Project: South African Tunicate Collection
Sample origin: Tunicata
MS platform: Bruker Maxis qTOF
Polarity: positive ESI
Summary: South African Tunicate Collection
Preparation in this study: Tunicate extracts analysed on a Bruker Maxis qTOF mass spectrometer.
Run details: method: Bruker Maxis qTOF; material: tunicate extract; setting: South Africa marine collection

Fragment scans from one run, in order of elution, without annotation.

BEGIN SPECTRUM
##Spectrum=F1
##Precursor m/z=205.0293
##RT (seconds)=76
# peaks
101.018:52;
102.994:64;
106.992:100;
139.109:77;
145.007:576;
163.019:999;
164.020:68;
181.032:299;
186.037:48
END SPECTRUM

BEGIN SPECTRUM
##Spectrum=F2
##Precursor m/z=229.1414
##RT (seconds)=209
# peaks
92.905:69;
104.962:72;
121.009:51;
144.928:71;
145.012:48;
148.103:74;
163.020:132;
181.044:80;
184.971:47;
226.975:50;
227.181:44;
229.141:999
END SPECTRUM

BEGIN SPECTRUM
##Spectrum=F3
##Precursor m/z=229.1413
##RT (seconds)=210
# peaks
98.982:55;
123.084:52;
130.994:53;
149.002:50;
156.980:45;
163.020:109;
181.031:69;
184.057:48;
184.966:47;
186.037:83;
191.008:58;
204.045:49;
209.151:36;
229.141:999
END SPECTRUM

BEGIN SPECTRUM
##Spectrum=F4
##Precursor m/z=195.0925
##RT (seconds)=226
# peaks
90.038:49;
93.056:69;
115.053:44;
117.042:62;
132.955:40;
149.058:38;
153.870:46;
155.971:37;
167.068:46;
168.029:47;
172.956:33;
178.065:37;
179.105:72;
192.973:47;
193.159:103;
195.092:999
END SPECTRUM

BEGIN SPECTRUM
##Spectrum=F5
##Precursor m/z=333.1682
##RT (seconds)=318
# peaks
105.033:50;
107.092:68;
122.038:60;
147.079:47;
149.061:106;
160.969:69;
163.110:95;
189.127:41;
194.048:54;
204.885:66;
205.896:66;
234.094:58;
239.236:64;
247.101:89;
268.178:68;
290.885:49;
293.096:67;
329.710:40;
331.149:93;
331.191:83;
331.235:141;
333.169:999
END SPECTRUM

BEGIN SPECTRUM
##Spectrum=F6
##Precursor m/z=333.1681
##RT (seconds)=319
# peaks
147.076:58;
147.110:75;
149.062:64;
163.111:53;
216.807:82;
222.893:70;
255.051:52;
293.090:73;
301.141:86;
314.217:75;
331.142:46;
331.197:49;
333.168:999
END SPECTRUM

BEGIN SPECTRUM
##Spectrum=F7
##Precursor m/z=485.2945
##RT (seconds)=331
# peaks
116.996:367;
147.118:253;
149.063:474;
173.137:329;
218.100:367;
251.161:272;
261.112:632;
262.116:291;
265.143:303;
275.092:335;
277.116:291;
310.263:291;
315.161:449;
319.248:253;
337.247:411;
352.717:360;
386.153:367;
412.279:841;
413.278:582;
430.302:386;
448.301:594;
465.236:367;
466.311:563;
469.214:272;
470.292:999
END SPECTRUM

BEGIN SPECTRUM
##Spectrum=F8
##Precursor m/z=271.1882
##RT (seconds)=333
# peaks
95.082:60;
191.182:51;
197.141:79;
227.166:54;
231.139:60;
233.183:55;
244.129:67;
247.124:55;
248.116:55;
252.186:71;
253.143:85;
262.143:58;
269.147:90;
269.180:51;
269.206:59;
271.188:999
END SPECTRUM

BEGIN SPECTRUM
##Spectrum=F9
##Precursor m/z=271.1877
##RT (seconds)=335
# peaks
73.091:86;
179.977:79;
191.068:55;
198.118:67;
235.135:156;
262.127:84;
269.123:54;
269.174:55;
271.187:999
END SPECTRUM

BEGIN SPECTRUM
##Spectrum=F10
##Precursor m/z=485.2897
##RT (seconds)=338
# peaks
145.100:87;
158.086:144;
161.135:84;
173.128:81;
185.130:82;
199.150:145;
209.135:149;
212.131:85;
214.166:96;
215.142:88;
215.173:111;
227.145:219;
227.182:80;
239.182:84;
267.098:100;
278.200:83;
293.235:110;
295.244:116;
319.240:270;
337.254:447;
338.258:258;
412.286:898;
413.280:284;
414.279:125;
430.295:637;
431.302:277;
432.295:86;
448.306:389;
449.308:253;
452.266:93;
466.317:999;
467.319:508;
468.315:120;
470.287:439;
474.264:110;
485.291:487
END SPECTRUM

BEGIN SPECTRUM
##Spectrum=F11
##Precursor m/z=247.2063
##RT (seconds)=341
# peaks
105.065:53;
135.079:83;
136.090:154;
147.123:42;
149.094:43;
163.020:106;
165.132:43;
173.155:48;
174.114:64;
181.034:54;
197.139:78;
215.144:114;
217.109:47;
231.100:74;
245.083:77;
245.116:166;
245.159:94;
245.186:68;
247.206:999
END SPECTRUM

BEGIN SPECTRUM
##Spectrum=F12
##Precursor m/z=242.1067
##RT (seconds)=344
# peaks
76.893:611;
107.048:472;
123.114:370;
132.993:379;
163.121:601;
165.072:601;
167.072:888;
175.022:592;
177.956:490;
189.062:805;
199.009:527;
200.972:611;
207.076:657;
208.075:435;
209.155:379;
211.078:481;
225.080:999;
225.146:426;
226.183:537;
235.062:546;
240.114:407;
240.159:823
END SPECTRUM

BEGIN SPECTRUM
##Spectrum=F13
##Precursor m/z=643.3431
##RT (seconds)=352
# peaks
149.061:78;
237.102:38;
329.243:64;
331.152:75;
333.168:999;
334.172:290;
335.185:104;
335.216:40;
336.188:50;
337.102:186;
337.162:37;
338.115:59;
582.760:58;
610.333:39;
641.366:55
END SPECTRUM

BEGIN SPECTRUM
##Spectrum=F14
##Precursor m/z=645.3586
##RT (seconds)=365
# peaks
149.063:27;
239.127:27;
267.199:38;
317.178:21;
332.162:22;
333.168:926;
334.172:170;
335.182:999;
336.186:210;
337.105:314;
337.190:20;
338.108:57;
367.139:22
END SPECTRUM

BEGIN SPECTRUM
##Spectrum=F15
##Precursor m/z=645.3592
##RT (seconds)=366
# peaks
195.060:45;
221.117:39;
252.081:50;
267.026:55;
269.089:33;
277.130:49;
283.921:62;
331.190:44;
333.167:999;
334.171:370;
335.183:689;
336.188:168;
337.033:51;
337.106:681;
337.156:34;
338.105:126;
353.155:62;
371.159:39;
389.114:35;
413.260:37;
501.295:57;
642.419:34
END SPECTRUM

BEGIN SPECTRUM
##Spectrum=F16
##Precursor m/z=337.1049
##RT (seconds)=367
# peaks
152.148:30;
159.120:36;
161.058:26;
165.048:26;
171.095:32;
174.134:34;
205.082:27;
225.126:31;
249.145:20;
261.109:20;
265.109:21;
279.093:37;
280.115:27;
293.086:27;
293.170:54;
295.115:41;
313.096:35;
317.166:21;
334.167:23;
335.133:25;
335.182:377;
335.240:41;
335.295:109;
337.105:999
END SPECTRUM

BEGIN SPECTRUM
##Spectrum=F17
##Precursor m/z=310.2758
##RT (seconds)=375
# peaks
105.073:32;
107.081:32;
111.042:89;
121.100:58;
125.064:28;
135.044:69;
153.056:229;
163.039:75;
163.114:61;
165.089:29;
177.089:65;
181.048:41;
181.121:120;
191.107:110;
192.112:53;
195.095:31;
209.117:847;
210.120:120;
211.118:53;
219.107:46;
220.104:30;
221.112:42;
237.112:999;
238.115:122;
239.079:31;
239.117:92;
255.124:583;
256.127:136;
257.134:35;
272.153:33;
291.157:58;
292.267:84;
293.174:173;
295.186:46;
308.276:31;
310.276:97
END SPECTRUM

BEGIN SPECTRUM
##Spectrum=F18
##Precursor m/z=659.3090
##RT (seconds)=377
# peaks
237.011:75;
249.082:50;
263.099:68;
275.053:59;
285.073:55;
291.150:55;
293.074:118;
297.093:50;
304.332:64;
311.081:80;
323.162:49;
325.094:43;
331.124:80;
333.167:444;
334.172:163;
338.114:42;
346.175:42;
347.208:69;
349.142:778;
349.195:100;
350.144:253;
351.140:182;
353.161:75;
367.145:493;
368.148:122;
370.149:88;
371.165:42;
385.154:263;
386.164:70;
491.224:68;
641.300:94;
643.321:62;
645.324:70;
659.309:999
END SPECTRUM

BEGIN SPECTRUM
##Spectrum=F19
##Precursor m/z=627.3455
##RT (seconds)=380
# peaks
277.118:37;
290.243:44;
297.101:34;
311.144:38;
311.189:30;
313.190:41;
315.157:102;
315.195:32;
317.132:32;
317.171:68;
318.176:60;
319.179:28;
319.225:33;
321.160:38;
321.204:52;
333.071:37;
333.169:999;
334.170:156;
334.226:31;
335.182:36;
336.175:28;
337.100:171;
337.142:57;
350.137:43;
385.167:42;
395.205:42
END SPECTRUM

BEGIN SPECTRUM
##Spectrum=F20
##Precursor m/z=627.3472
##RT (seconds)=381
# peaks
277.113:38;
311.067:40;
315.157:79;
316.155:69;
317.175:108;
318.180:40;
319.189:51;
319.220:43;
331.150:46;
333.167:999;
334.173:210;
335.185:109;
337.106:286;
503.104:61;
611.337:77;
613.320:67;
625.344:66
END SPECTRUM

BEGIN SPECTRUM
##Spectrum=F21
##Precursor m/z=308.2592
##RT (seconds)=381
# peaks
93.073:51;
111.043:57;
111.078:43;
137.094:52;
145.100:77;
148.864:50;
153.054:295;
161.100:51;
163.042:50;
163.109:125;
170.108:58;
181.043:35;
181.125:135;
187.153:37;
191.108:277;
195.104:46;
209.118:999;
221.191:47;
224.208:75;
233.168:53;
237.113:830;
247.166:62;
255.121:426;
265.183:57;
291.166:36;
292.157:39;
293.173:146;
306.175:36;
308.257:150
END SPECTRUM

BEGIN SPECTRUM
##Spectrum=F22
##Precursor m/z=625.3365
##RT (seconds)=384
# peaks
221.121:79;
271.130:76;
278.200:71;
313.182:98;
315.158:146;
317.166:144;
333.167:999;
334.170:167;
335.189:109;
336.212:49;
337.105:628;
337.694:80;
338.110:91;
350.140:53;
355.178:76
END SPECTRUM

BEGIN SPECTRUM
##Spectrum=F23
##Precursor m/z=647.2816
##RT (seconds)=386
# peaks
217.097:26;
277.102:21;
280.913:26;
333.169:165;
334.169:66;
335.178:60;
337.106:999;
338.108:164;
339.116:36;
356.154:28;
586.701:22
END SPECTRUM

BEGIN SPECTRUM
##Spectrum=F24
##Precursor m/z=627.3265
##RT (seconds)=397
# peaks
235.123:44;
317.173:91;
318.176:54;
327.249:30;
330.206:31;
331.145:32;
333.168:999;
334.173:143;
335.180:211;
336.184:60;
337.103:659;
338.109:93;
351.138:32;
361.235:47;
399.128:38;
437.204:36;
471.206:35;
510.302:44;
539.254:30;
625.315:60
END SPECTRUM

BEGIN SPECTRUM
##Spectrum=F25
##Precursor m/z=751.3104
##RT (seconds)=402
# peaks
337.103:111;
338.108:79;
437.195:999;
438.190:308;
439.192:72;
445.323:45;
477.173:46
END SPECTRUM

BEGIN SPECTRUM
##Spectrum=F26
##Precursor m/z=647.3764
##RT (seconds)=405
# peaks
297.103:34;
333.168:318;
335.183:484;
335.959:47;
336.187:70;
336.246:36;
337.105:999;
338.111:217;
340.127:51;
351.150:36;
357.167:38;
358.097:47;
370.154:47;
377.105:31;
437.317:51;
488.354:53;
499.701:53;
516.232:65;
533.203:34;
552.289:55;
576.234:48;
645.292:60
END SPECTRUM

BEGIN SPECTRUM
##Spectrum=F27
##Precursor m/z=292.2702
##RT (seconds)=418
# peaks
104.866:116;
135.080:99;
136.091:93;
137.063:118;
137.093:80;
149.097:173;
158.110:112;
160.117:165;
161.062:114;
163.110:267;
166.127:100;
177.090:335;
178.136:201;
179.103:152;
189.135:83;
190.978:110;
191.142:95;
193.121:82;
195.056:118;
206.168:106;
207.171:87;
209.088:114;
209.119:99;
219.096:110;
219.168:80;
221.118:347;
227.935:80;
235.172:226;
237.111:104;
250.152:112;
267.193:131;
277.178:106;
279.157:112;
290.170:85;
290.260:102;
292.271:999
END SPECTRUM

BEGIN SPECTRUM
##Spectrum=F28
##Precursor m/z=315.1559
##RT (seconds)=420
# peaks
64.961:64;
105.033:307;
149.060:999;
150.065:169;
161.104:66;
169.107:55;
205.143:78;
225.043:63;
235.208:69;
247.163:64;
251.199:45;
297.181:59;
307.208:65;
313.049:44;
313.136:114;
313.175:82;
313.214:55;
313.247:54;
313.315:70;
315.157:91
END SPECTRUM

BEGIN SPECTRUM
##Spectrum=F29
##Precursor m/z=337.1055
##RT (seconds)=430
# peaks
126.095:19;
161.093:39;
179.105:20;
185.065:28;
203.104:23;
222.116:42;
233.087:20;
256.258:19;
277.219:22;
280.080:28;
283.067:32;
291.112:20;
293.173:61;
299.179:21;
317.169:18;
319.228:30;
320.296:42;
335.128:25;
335.179:32;
335.215:32;
335.294:19;
335.329:20;
337.104:999
END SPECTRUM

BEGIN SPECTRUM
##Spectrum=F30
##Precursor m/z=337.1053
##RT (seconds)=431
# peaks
121.102:23;
137.011:36;
138.064:26;
145.087:29;
147.117:25;
161.098:34;
163.073:50;
167.034:26;
203.100:27;
221.121:36;
249.012:34;
249.146:44;
253.065:25;
278.180:34;
286.342:44;
293.175:52;
297.127:36;
319.158:33;
320.295:43;
321.228:29;
322.309:24;
335.129:24;
335.182:67;
335.291:51;
337.105:999
END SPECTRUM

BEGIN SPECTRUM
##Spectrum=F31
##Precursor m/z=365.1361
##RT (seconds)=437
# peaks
107.084:54;
171.094:73;
200.053:77;
279.135:54;
298.143:102;
345.242:80;
349.274:103;
363.166:81;
363.253:93;
365.136:999
END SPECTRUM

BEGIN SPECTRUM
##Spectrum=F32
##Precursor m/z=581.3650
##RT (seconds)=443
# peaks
243.134:54;
273.192:80;
299.058:55;
301.139:99;
303.155:89;
304.166:54;
307.152:56;
313.175:55;
317.210:55;
321.205:63;
323.086:59;
335.173:82;
337.104:100;
349.234:78;
365.094:81;
365.134:91;
446.158:82;
515.721:84;
566.532:84;
578.414:60;
579.282:155;
581.364:999
END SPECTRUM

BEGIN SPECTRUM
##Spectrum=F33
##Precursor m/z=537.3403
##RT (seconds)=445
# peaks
147.088:69;
221.050:43;
235.201:46;
261.112:42;
269.207:43;
273.186:43;
279.101:46;
280.244:97;
281.246:45;
299.165:52;
301.137:48;
307.093:43;
309.128:66;
327.076:44;
333.165:44;
337.103:62;
344.162:47;
374.290:38;
442.824:67;
489.819:98;
537.339:999
END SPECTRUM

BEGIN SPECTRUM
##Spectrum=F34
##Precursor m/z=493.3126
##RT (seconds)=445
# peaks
142.067:64;
161.095:69;
166.093:68;
184.073:120;
208.174:41;
213.088:47;
235.169:47;
249.190:45;
259.161:40;
270.227:63;
281.245:125;
289.181:57;
293.213:43;
299.156:80;
453.219:43;
493.312:999
END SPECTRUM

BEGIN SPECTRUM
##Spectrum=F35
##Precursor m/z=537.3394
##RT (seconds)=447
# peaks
127.039:40;
156.068:39;
184.079:45;
243.125:67;
261.135:47;
275.128:36;
279.193:35;
291.106:33;
293.171:33;
296.308:50;
301.146:40;
315.166:40;
325.071:37;
325.270:33;
329.106:35;
333.168:44;
334.164:41;
339.196:41;
392.734:52;
395.719:48;
432.300:54;
476.284:46;
534.377:40;
535.306:51;
537.339:999
END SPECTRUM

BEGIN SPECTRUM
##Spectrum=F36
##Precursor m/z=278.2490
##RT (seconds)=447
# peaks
108.084:67;
111.084:64;
119.047:68;
136.109:47;
137.090:117;
147.120:60;
149.024:999;
149.092:49;
150.026:155;
150.125:45;
151.081:55;
153.027:67;
161.132:61;
195.979:67;
202.047:45;
207.110:46;
217.160:52;
219.100:84;
219.135:62;
221.117:54;
231.169:86;
235.173:68;
255.169:67;
261.221:102;
263.192:56;
263.242:54;
276.199:97;
278.250:424
END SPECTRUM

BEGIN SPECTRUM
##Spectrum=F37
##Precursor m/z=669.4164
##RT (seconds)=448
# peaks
184.074:121;
197.089:100;
230.135:59;
333.166:67;
337.202:71;
358.146:57;
363.187:86;
365.148:65;
366.144:55;
410.230:80;
425.246:89;
435.184:94;
439.258:82;
667.429:52;
669.417:999
END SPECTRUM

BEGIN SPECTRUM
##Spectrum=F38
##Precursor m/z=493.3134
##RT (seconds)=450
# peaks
112.054:58;
124.999:103;
179.106:40;
184.073:256;
185.085:40;
200.107:55;
229.853:63;
235.170:799;
236.175:136;
237.146:52;
237.180:90;
237.213:57;
243.140:60;
245.124:76;
249.182:51;
252.169:58;
257.152:583;
258.156:235;
259.118:45;
259.164:87;
269.211:83;
272.107:74;
275.164:151;
276.165:51;
281.247:77;
295.227:39;
297.131:59;
299.163:49;
345.213:56;
365.214:50;
374.748:57;
379.231:59;
380.724:60;
381.181:42;
383.803:54;
493.313:999
END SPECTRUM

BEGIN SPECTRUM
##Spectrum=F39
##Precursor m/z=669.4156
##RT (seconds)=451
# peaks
147.088:60;
235.167:39;
269.211:62;
301.134:66;
309.175:41;
323.260:40;
334.188:38;
337.105:47;
361.230:57;
365.142:173;
366.142:120;
407.164:53;
421.232:80;
422.235:50;
437.222:55;
611.322:63;
644.373:59;
667.356:45;
669.417:999
END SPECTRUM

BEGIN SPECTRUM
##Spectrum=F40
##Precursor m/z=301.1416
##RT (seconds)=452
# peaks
121.061:34;
133.102:23;
135.086:30;
145.099:26;
163.014:29;
178.053:22;
212.237:35;
228.215:30;
229.127:31;
237.100:32;
241.155:27;
258.153:26;
260.149:32;
264.245:28;
281.247:33;
282.284:51;
286.150:24;
297.799:31;
299.163:999;
301.141:532
END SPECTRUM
